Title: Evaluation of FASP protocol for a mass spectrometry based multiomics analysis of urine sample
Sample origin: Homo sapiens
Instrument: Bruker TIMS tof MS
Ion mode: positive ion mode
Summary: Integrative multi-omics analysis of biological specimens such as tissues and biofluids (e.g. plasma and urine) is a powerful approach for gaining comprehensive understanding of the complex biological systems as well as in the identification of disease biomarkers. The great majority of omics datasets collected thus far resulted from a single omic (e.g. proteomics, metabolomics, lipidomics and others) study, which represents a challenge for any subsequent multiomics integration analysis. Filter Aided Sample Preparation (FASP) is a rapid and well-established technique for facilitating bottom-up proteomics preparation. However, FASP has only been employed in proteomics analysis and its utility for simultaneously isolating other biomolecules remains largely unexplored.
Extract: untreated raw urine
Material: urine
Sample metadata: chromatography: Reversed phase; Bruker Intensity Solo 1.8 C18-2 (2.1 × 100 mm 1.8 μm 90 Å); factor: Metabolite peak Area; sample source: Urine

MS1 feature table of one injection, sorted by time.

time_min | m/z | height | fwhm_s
8.33 | 203.067 | 8.9e3 | 8
8.33 | 387.196 | 8.1e3 | 12
8.33 | 498.228 | 2.6e3 | 6
8.33 | 423.122 | 2.0e3 | 15
8.33 | 67.053 | 1.9e3 | 13
8.34 | 310.218 | 6.6e3 | 6
8.34 | 416.347 | 6.6e3 | 5
8.34 | 292.114 | 6.1e3 | 8
8.34 | 535.137 | 2.5e3 | 13
8.34 | 183.099 | 2.0e3 | 9
8.34 | 342.223 | 1.7e3 | 6
8.35 | 361.196 | 6.3e3 | 7
8.35 | 424.212 | 6.2e3 | 8
8.35 | 491.257 | 5.6e3 | 6
8.35 | 297.217 | 3.8e3 | 5
8.35 | 527.275 | 3.7e3 | 6
8.35 | 449.247 | 3.0e3 | 6
8.35 | 539.241 | 2.8e3 | 7
8.35 | 333.201 | 2.3e3 | 9
8.35 | 353.155 | 2.2e3 | 8
8.35 | 567.269 | 2.2e3 | 6
8.36 | 213.146 | 9.2e3 | 9
8.36 | 149.130 | 8.5e3 | 8
8.36 | 643.343 | 2.8e3 | 6
8.36 | 315.227 | 2.5e3 | 7
8.36 | 292.187 | 2.5e3 | 5
8.36 | 271.151 | 1.9e3 | 10
8.36 | 255.207 | 1.9e3 | 11
8.36 | 445.140 | 1.7e3 | 8
8.37 | 417.206 | 6.9e3 | 7
8.37 | 177.125 | 3.3e3 | 8
8.37 | 211.130 | 2.4e3 | 15
8.37 | 229.140 | 2.2e3 | 5
8.37 | 388.200 | 2.0e3 | 9
8.37 | 395.249 | 1.8e3 | 7
8.37 | 341.134 | 1.8e3 | 8
8.38 | 60.080 | 5.1e3 | 5
8.38 | 452.241 | 3.7e3 | 5
8.38 | 139.110 | 2.2e3 | 6
8.39 | 642.340 | 6.8e3 | 6
